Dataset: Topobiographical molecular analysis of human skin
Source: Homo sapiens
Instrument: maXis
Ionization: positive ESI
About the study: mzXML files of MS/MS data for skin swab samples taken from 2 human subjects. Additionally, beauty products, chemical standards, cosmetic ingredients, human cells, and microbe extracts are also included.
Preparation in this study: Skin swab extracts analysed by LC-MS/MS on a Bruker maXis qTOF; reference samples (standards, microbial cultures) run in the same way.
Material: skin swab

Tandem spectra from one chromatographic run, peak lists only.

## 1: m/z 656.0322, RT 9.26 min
173.153[100.0]
269.722[73.2]
298.744[71.4]
231.195[64.3]
115.113[52.6]
233.174[50.0]
561.396[50.0]
117.091[48.2]
330.240[47.3]
214.153[41.9]
243.171[41.1]
270.217[41.1]
299.243[40.2]
271.225[38.4]
653.510[36.6]
654.527[35.7]
175.129[34.8]
272.196[34.8]
647.481[31.2]
251.184[29.5]
337.110[28.6]
463.357[27.7]
539.922[26.8]
327.762[25.9]
427.308[25.9]
654.497[25.9]
349.258[25.0]
250.204[24.1]
193.161[23.2]
357.279[23.2]
412.384[23.2]
644.947[23.2]
298.157[22.3]
347.283[22.3]
359.249[22.3]

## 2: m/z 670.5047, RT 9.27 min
667.490[100.0]
666.987[72.6]
667.991[61.5]
668.495[14.1]
668.992[8.6]
115.111[6.1]
658.974[5.7]
173.152[4.6]
243.177[4.1]

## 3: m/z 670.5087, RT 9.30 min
666.987[100.0]
667.489[99.1]
667.992[41.5]
668.492[16.6]
173.152[6.4]
115.111[5.8]
668.992[5.7]
658.978[4.1]

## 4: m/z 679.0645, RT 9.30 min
365.135[100.0]
675.983[41.9]
337.105[33.6]
676.480[33.6]
255.230[27.4]
675.485[26.1]
366.140[22.4]
115.111[21.2]
677.451[20.7]
283.263[19.9]
667.458[18.3]
199.173[17.0]
669.444[17.0]
676.962[15.8]
338.115[14.1]
676.658[12.4]
115.074[12.0]
664.465[12.0]
222.907[10.4]
284.270[10.0]
227.195[9.1]
256.232[9.1]
293.316[9.1]
307.868[9.1]
624.439[9.1]
408.419[8.7]
675.062[8.7]

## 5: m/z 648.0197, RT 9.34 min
337.101[100.0]
173.153[48.1]
115.113[45.3]
159.143[43.4]
644.507[30.2]
644.463[29.2]
270.220[28.3]
177.087[27.4]
320.747[27.4]
255.243[26.4]
640.977[26.4]
338.114[23.6]
521.229[23.6]
176.133[22.6]
139.913[21.7]
265.182[21.7]
297.279[21.7]
309.279[21.7]
562.362[21.7]
232.201[20.8]
356.785[20.8]
428.278[19.8]
476.393[19.8]
480.211[19.8]
627.458[19.8]
129.117[18.9]
160.140[18.9]
371.252[18.9]
391.231[18.9]
453.748[18.9]
567.404[18.9]
631.339[18.9]
646.406[18.9]
233.170[17.9]
307.150[17.9]
314.384[17.9]

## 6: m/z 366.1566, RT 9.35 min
243.097[100.0]
139.911[75.0]
107.970[69.4]
233.174[63.9]
175.097[58.3]
129.986[55.6]
192.945[55.6]
141.105[52.8]
285.272[52.8]

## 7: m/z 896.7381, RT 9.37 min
813.103[100.0]
309.279[80.4]
175.131[76.1]
347.281[71.8]
814.571[65.2]
893.118[65.2]
812.117[58.7]
869.738[58.7]
893.593[58.7]
815.065[54.4]
590.924[52.2]
697.488[52.2]
852.365[50.0]
332.822[47.8]
351.264[47.8]
145.118[45.7]
215.163[45.7]
283.180[45.7]
291.211[45.7]
323.266[45.7]
477.323[45.7]
560.718[45.7]
894.079[45.7]
191.130[43.5]
231.196[43.5]
283.261[43.5]
311.275[43.5]
369.266[43.5]
445.322[43.5]
487.314[43.5]
829.306[43.5]
842.249[43.5]
865.101[43.5]
892.916[43.5]
117.087[41.3]
398.333[41.3]

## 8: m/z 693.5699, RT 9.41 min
686.016[100.0]
117.093[77.2]
173.150[75.5]
269.714[71.9]
685.514[71.9]
309.277[63.2]
685.022[59.7]
690.538[59.7]
233.178[56.2]
579.378[50.9]
684.398[49.1]
691.523[47.4]
337.105[45.6]
687.908[42.1]
687.992[42.1]
206.878[40.4]
241.215[40.4]
689.463[40.4]
690.847[40.4]
255.232[38.6]
538.457[38.6]
687.491[38.6]
174.154[36.8]
282.281[36.8]
298.735[36.8]
299.935[36.8]
473.145[36.8]
689.537[36.8]

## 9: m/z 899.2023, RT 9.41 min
896.672[100.0]
897.175[94.3]
897.681[75.7]
173.155[33.5]
895.607[27.8]
115.110[26.0]
231.194[20.8]
233.174[19.7]
291.213[17.9]
816.087[17.9]
175.130[16.8]
896.384[16.2]
191.135[15.6]
877.567[14.5]
134.119[13.9]
214.158[13.9]
816.589[13.3]
472.332[12.7]
735.817[12.7]
791.535[12.7]
896.848[12.7]
896.890[12.7]
234.175[12.1]
395.308[12.1]
422.342[12.1]
730.568[12.1]
782.572[12.1]
896.265[12.1]
117.091[11.6]
133.085[11.6]
185.125[11.6]
311.298[11.6]
371.239[11.6]
503.326[11.6]
659.476[11.6]
661.433[11.6]

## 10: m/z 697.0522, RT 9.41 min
694.038[100.0]
693.530[82.3]
694.530[55.6]
687.517[20.3]
117.091[15.1]
695.547[13.8]
695.044[13.4]
298.762[12.9]
688.969[12.9]
693.834[12.5]
677.660[11.6]
173.156[11.2]
264.267[10.8]
280.297[9.9]
301.221[9.9]
320.338[9.9]
328.261[9.9]
560.935[9.9]
692.955[9.9]
116.117[9.5]
535.852[9.5]
227.124[9.1]
281.260[9.1]
300.252[9.1]
455.292[9.1]
638.523[9.1]
321.275[8.6]
365.139[8.6]
377.237[8.6]

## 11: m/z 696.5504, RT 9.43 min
693.530[100.0]
694.032[84.7]
694.527[25.2]
695.037[16.8]
685.524[13.1]
173.153[10.8]
117.093[8.4]
685.016[7.1]
234.171[6.9]
115.112[6.7]
233.177[6.7]
231.195[6.5]
313.278[6.3]
311.316[5.8]
523.388[5.4]
543.400[5.4]
298.741[5.2]
116.121[4.7]
272.198[4.7]
244.163[4.5]
292.308[4.5]
301.212[4.5]
303.235[4.5]
694.769[4.5]
217.177[4.3]
291.212[4.3]
349.259[4.3]
652.540[4.3]
678.554[4.3]
686.029[4.3]

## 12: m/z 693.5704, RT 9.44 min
173.154[100.0]
685.019[64.1]
115.111[58.1]
685.520[50.3]
687.494[43.1]
686.025[42.5]
175.132[33.5]
117.092[33.0]
231.192[30.5]
272.195[22.8]
298.740[22.2]
233.176[21.6]
688.001[21.0]
433.172[19.8]
691.519[18.6]
232.187[18.0]
690.518[17.4]
131.979[16.8]
445.315[16.8]
328.268[15.6]
545.381[15.6]
677.322[15.6]
687.835[15.6]

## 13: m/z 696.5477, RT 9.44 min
694.032[100.0]
693.530[92.0]
694.534[44.1]
695.026[14.5]
115.112[10.9]
173.152[10.7]
685.516[7.8]
231.195[6.3]
686.027[6.2]
117.091[6.1]
298.741[5.3]
686.524[5.1]
233.176[4.1]

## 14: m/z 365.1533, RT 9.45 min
115.965[100.0]
249.241[100.0]
176.145[81.5]
158.960[77.8]
192.943[77.8]
107.945[74.0]
179.089[74.0]
243.102[74.0]
159.967[70.4]
214.974[70.4]
226.956[70.4]

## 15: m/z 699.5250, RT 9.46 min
696.511[100.0]
696.010[85.3]
697.012[54.8]
697.511[28.3]
173.153[10.5]
687.997[6.6]
698.008[6.6]
695.544[5.4]
115.111[4.3]
619.428[4.2]

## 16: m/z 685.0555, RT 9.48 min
173.154[100.0]
231.195[97.2]
298.740[57.8]
683.520[48.6]
241.200[44.0]
328.262[40.4]
681.551[38.5]
682.509[38.5]
174.159[37.6]
243.180[36.7]
366.289[32.1]
414.834[32.1]
232.195[31.2]
289.235[31.2]
356.780[31.2]
682.190[31.2]
424.328[30.3]
682.867[30.3]
191.163[27.5]
357.804[26.6]
386.307[26.6]
405.321[25.7]
658.598[25.7]
543.391[24.8]
182.229[23.9]
270.197[23.9]
290.226[23.9]
336.244[23.9]
397.302[23.9]
406.325[23.9]
443.842[22.9]
579.732[22.9]
682.455[22.9]

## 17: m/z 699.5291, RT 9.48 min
696.510[100.0]
696.008[57.0]
697.010[53.8]
697.513[16.8]
173.152[6.9]
231.194[6.4]
688.003[5.9]
115.112[5.6]
698.005[4.5]
272.200[4.0]

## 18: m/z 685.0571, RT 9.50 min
173.153[100.0]
115.110[35.5]
231.195[33.8]
683.487[32.8]
298.737[32.4]
289.237[25.9]
327.763[25.9]
347.277[25.2]
233.174[23.4]
682.180[23.1]
270.223[18.6]
291.215[17.2]
232.196[16.9]
269.716[15.9]
301.214[15.9]
682.579[15.2]
328.262[14.8]
117.090[13.8]
174.154[13.8]
231.157[13.8]
357.289[13.8]
681.846[13.8]
682.840[13.4]
683.038[13.1]
159.137[12.1]
249.202[11.7]
681.504[11.7]
463.364[11.0]
682.516[11.0]
405.327[10.7]
160.143[10.0]
369.356[10.0]
214.156[9.3]
365.789[9.3]

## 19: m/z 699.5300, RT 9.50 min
696.512[100.0]
696.009[81.4]
697.013[56.0]
697.513[19.3]
698.012[7.0]
231.198[4.6]
173.153[4.3]

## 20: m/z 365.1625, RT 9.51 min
243.097[100.0]
163.072[53.1]
142.161[46.9]
226.950[42.8]
135.104[40.8]
247.124[38.8]
321.224[38.8]
244.100[30.6]

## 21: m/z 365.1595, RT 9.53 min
243.095[100.0]
115.076[87.5]
107.968[81.2]
165.086[68.8]
322.112[68.8]
184.883[65.6]
192.937[65.6]
125.094[62.5]
278.018[62.5]
361.272[62.5]
164.076[59.4]
225.883[59.4]
151.092[56.2]
363.215[56.2]
244.101[53.1]

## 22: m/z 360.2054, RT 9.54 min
163.075[100.0]
105.033[34.4]
107.965[22.1]
164.082[14.2]
119.071[9.4]
106.033[8.6]
315.192[8.6]
163.110[8.2]
226.949[7.9]
273.255[7.9]
193.120[7.5]
192.947[7.1]
158.961[6.7]

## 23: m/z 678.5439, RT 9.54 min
365.137[100.0]
337.104[54.5]
233.175[32.3]
366.143[30.6]
173.154[27.4]
675.535[18.4]
117.091[13.2]
174.161[13.2]
291.219[13.2]
115.113[12.8]
227.202[12.8]
676.489[11.8]
338.102[10.8]
349.255[9.4]
269.717[9.0]
284.269[9.0]
510.353[9.0]
551.327[9.0]
663.459[9.0]
666.965[8.7]
673.478[8.3]
101.094[8.0]
115.075[8.0]
232.198[8.0]
510.874[8.0]
674.871[8.0]
175.128[7.6]
241.215[7.6]
265.269[7.6]
356.782[7.6]
667.963[7.6]
676.602[7.6]

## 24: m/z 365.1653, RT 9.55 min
283.157[100.0]
199.074[91.3]
347.288[82.6]
243.097[56.5]

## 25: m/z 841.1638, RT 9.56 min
839.137[100.0]
838.634[65.9]
173.156[31.4]
839.636[20.4]
233.176[13.3]
115.115[12.9]
231.195[12.9]
365.133[12.9]
839.531[11.8]
321.962[11.4]
575.493[10.6]
645.081[10.6]
679.465[9.8]
214.155[9.4]
372.253[9.4]
504.356[9.4]
108.086[9.0]
425.321[9.0]
555.411[9.0]
838.963[9.0]
117.096[8.6]
269.247[8.6]
454.884[8.6]
677.492[8.6]
838.439[8.6]
118.092[8.2]
227.199[8.2]
335.876[8.2]
371.229[8.2]
385.807[8.2]
395.307[8.2]
838.042[8.2]
157.123[7.8]
175.136[7.8]
249.159[7.8]
473.127[7.8]

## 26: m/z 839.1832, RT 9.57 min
173.151[100.0]
115.111[73.4]
837.632[69.6]
231.193[53.2]
175.132[43.0]
836.636[39.2]
836.706[35.4]
117.089[34.2]
212.178[32.9]
834.914[32.9]
837.593[32.9]
116.117[31.6]
836.573[31.6]
108.086[30.4]
175.162[29.1]
209.157[29.1]
835.099[29.1]
836.247[29.1]
186.127[27.8]
269.244[27.8]
311.294[26.6]
312.223[26.6]
369.255[26.6]
387.273[26.6]
795.533[26.6]
836.863[26.6]
169.046[25.3]
174.159[25.3]
227.124[25.3]
321.171[25.3]

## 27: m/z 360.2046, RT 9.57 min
163.075[100.0]
105.034[14.3]
107.964[12.3]
164.078[7.6]
106.035[6.2]
120.062[5.4]
192.951[5.4]
176.113[4.7]
311.310[4.7]

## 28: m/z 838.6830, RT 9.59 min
173.153[100.0]
231.195[84.3]
291.219[36.0]
836.616[32.6]
835.562[31.5]
827.588[29.2]
115.112[28.1]
259.915[27.0]
333.210[27.0]
483.379[27.0]
583.390[27.0]
429.275[25.9]
659.470[25.9]
117.090[24.7]
185.919[24.7]
383.319[24.7]
836.489[24.7]
337.879[23.6]
357.225[22.5]
430.291[22.5]
775.972[22.5]
797.539[22.5]
835.088[22.5]
835.715[22.5]
835.942[22.5]
362.157[21.4]

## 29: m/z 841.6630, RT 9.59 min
839.138[100.0]
838.635[86.7]
839.638[47.1]
173.154[29.5]
840.144[27.3]
175.132[12.7]
117.088[11.7]
289.238[11.4]
341.257[11.0]
231.197[9.7]
528.787[9.4]
116.115[9.1]
112.086[8.4]
187.094[8.4]
272.706[8.4]
115.074[8.1]
824.628[8.1]
310.280[7.8]
670.549[7.8]
327.760[7.5]
837.524[7.5]
233.183[7.1]
777.673[7.1]
839.035[7.1]
271.916[6.8]
427.308[6.8]
525.924[6.8]
118.096[6.5]
200.099[6.5]
285.241[6.5]

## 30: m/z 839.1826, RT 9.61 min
173.155[100.0]
175.134[54.3]
231.197[48.8]
233.176[45.7]
837.637[42.5]
115.111[41.7]
291.217[37.8]
227.203[37.0]
117.092[30.7]
836.944[29.9]
836.116[27.6]
828.590[24.4]
831.632[23.6]
833.603[23.6]
835.709[23.6]
835.551[22.0]
624.713[21.3]
830.128[20.5]
836.576[20.5]
487.335[19.7]
496.400[19.7]
621.413[19.7]
834.700[19.7]
185.136[18.9]
283.269[18.9]
292.221[18.9]
836.173[18.9]
186.076[18.1]
147.105[17.3]
174.162[17.3]
224.892[17.3]
833.690[17.3]
837.358[17.3]

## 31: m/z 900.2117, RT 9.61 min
897.180[100.0]
897.679[78.8]
896.679[61.0]
898.185[27.0]
173.152[25.6]
115.110[24.2]
117.091[23.1]
898.683[22.3]
231.196[22.0]
232.196[10.6]
429.288[9.2]
175.130[8.9]
185.135[8.6]
159.141[8.4]
895.217[7.5]
174.155[7.2]
176.132[7.0]
759.562[7.0]
371.241[6.7]
543.880[6.7]
554.737[6.7]
859.246[6.7]
240.265[6.4]
507.339[6.4]
738.029[6.4]
897.336[6.4]
157.129[6.1]
166.051[6.1]
233.925[6.1]
377.202[6.1]
873.307[6.1]
217.180[5.9]
224.171[5.9]
337.112[5.9]
545.358[5.9]
720.530[5.9]

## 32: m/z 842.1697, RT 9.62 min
839.139[100.0]
838.639[72.2]
839.640[60.2]
840.645[19.6]
840.145[19.2]
115.111[15.5]
173.154[11.0]
231.193[9.0]
175.133[8.4]
243.182[8.0]
838.131[6.9]
117.090[6.7]
233.173[6.5]
365.133[6.5]
227.199[6.3]
261.215[5.7]
289.236[5.7]
275.221[5.3]
356.805[5.3]
337.114[5.1]
833.591[5.1]
561.406[4.9]
801.827[4.9]
225.190[4.7]
838.041[4.7]
838.279[4.7]
839.538[4.7]
157.107[4.5]
157.123[4.5]
159.137[4.5]
172.181[4.5]
300.118[4.5]
355.840[4.5]
485.339[4.5]
776.521[4.5]
840.047[4.5]

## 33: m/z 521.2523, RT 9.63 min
498.369[100.0]
479.404[96.7]
192.942[80.0]
218.971[80.0]
124.026[76.7]
141.167[76.7]
272.008[73.4]
352.264[73.4]
379.293[70.0]
394.834[70.0]
98.988[66.7]
131.067[66.7]
239.141[66.7]
455.373[66.7]
149.041[63.4]
184.887[63.4]
383.238[63.4]
385.772[63.4]
495.312[63.4]
518.438[63.4]
519.511[63.4]
507.428[60.0]
177.093[56.7]
519.447[56.7]
320.870[50.0]
477.310[50.0]
321.175[46.7]

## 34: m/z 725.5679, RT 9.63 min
722.553[100.0]
723.054[83.1]
723.559[41.4]
724.052[39.2]
722.315[37.1]
337.105[26.6]
173.155[25.3]
723.323[21.5]
714.540[20.7]
721.269[17.7]
117.092[16.9]
723.480[15.6]
721.976[15.2]
175.132[14.3]
714.038[14.3]
722.888[11.4]
723.687[11.4]
214.132[11.0]
717.013[11.0]
127.150[10.5]
415.012[10.1]
118.923[9.7]
174.156[9.7]
195.114[9.7]
231.163[9.7]
380.305[9.7]
605.444[9.7]
181.955[9.3]
356.786[9.3]
608.746[9.3]
641.879[9.3]
722.225[9.3]
723.268[9.3]

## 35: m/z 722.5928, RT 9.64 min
714.549[100.0]
173.155[86.1]
720.634[76.9]
283.264[75.4]
284.270[73.8]
720.217[73.8]
176.137[70.8]
720.554[63.1]
115.113[56.9]
337.108[56.9]
721.048[55.4]
105.036[53.8]
309.269[53.8]
243.940[52.3]
714.026[52.3]
327.753[50.7]
231.194[49.2]
233.178[49.2]
715.533[46.2]
716.141[44.6]
719.135[44.6]
125.942[43.1]
366.776[43.1]
464.685[43.1]
505.346[41.5]
197.188[40.0]

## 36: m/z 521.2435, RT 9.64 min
141.162[100.0]
298.346[77.4]
389.122[77.4]
160.989[67.7]
309.283[67.7]
355.143[67.7]
243.053[64.5]
388.808[64.5]
519.438[64.5]
142.170[61.3]
181.101[61.3]
266.881[61.3]
311.928[61.3]
321.174[61.3]
354.836[61.3]
438.077[61.3]
98.983[58.1]
178.095[58.1]
369.793[58.1]
105.033[48.4]
337.108[41.9]

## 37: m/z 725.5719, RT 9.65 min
722.551[100.0]
723.054[89.6]
723.557[65.6]
173.154[22.5]
115.111[19.0]
723.326[18.2]
724.055[17.1]
714.537[14.7]
722.321[13.3]
714.051[12.8]
117.092[11.6]
337.106[11.4]
715.019[8.5]
175.132[7.1]
722.837[6.9]
146.094[6.6]
255.237[6.6]
721.321[6.6]
243.152[6.2]
217.075[5.9]
231.200[5.9]
174.153[5.7]
232.199[5.7]
348.765[5.7]
227.124[5.5]
365.140[5.5]

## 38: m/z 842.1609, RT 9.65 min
839.138[100.0]
838.636[67.2]
839.643[40.5]
840.141[36.7]
840.632[14.0]
173.152[11.0]
117.090[10.8]
231.196[9.5]
175.135[9.3]
115.111[8.3]
839.367[7.2]
234.184[6.3]
233.173[6.2]
429.279[5.0]
839.851[4.8]
840.468[4.8]
174.154[4.7]
387.270[4.7]
269.717[4.5]
227.194[4.3]
322.819[4.2]
495.364[4.2]
186.130[4.0]

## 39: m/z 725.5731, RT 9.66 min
723.053[100.0]
722.551[78.7]
723.555[40.9]
724.060[21.5]
173.154[9.5]
722.329[8.8]
723.469[8.8]
117.090[6.9]
231.193[6.0]
723.325[6.0]
722.046[5.7]
233.173[5.1]
717.013[5.0]
269.718[4.6]
715.539[4.6]
337.105[4.4]
115.073[4.3]
715.039[4.2]

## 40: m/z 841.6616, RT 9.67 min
839.137[100.0]
838.635[87.6]
839.637[64.9]
840.140[23.7]
115.112[17.3]
117.092[12.3]
173.153[11.0]
369.262[9.6]
174.157[8.8]
175.133[7.2]
289.225[7.0]
231.198[6.2]
387.263[4.9]
233.178[4.7]
337.107[4.3]
831.609[4.3]
429.279[4.1]
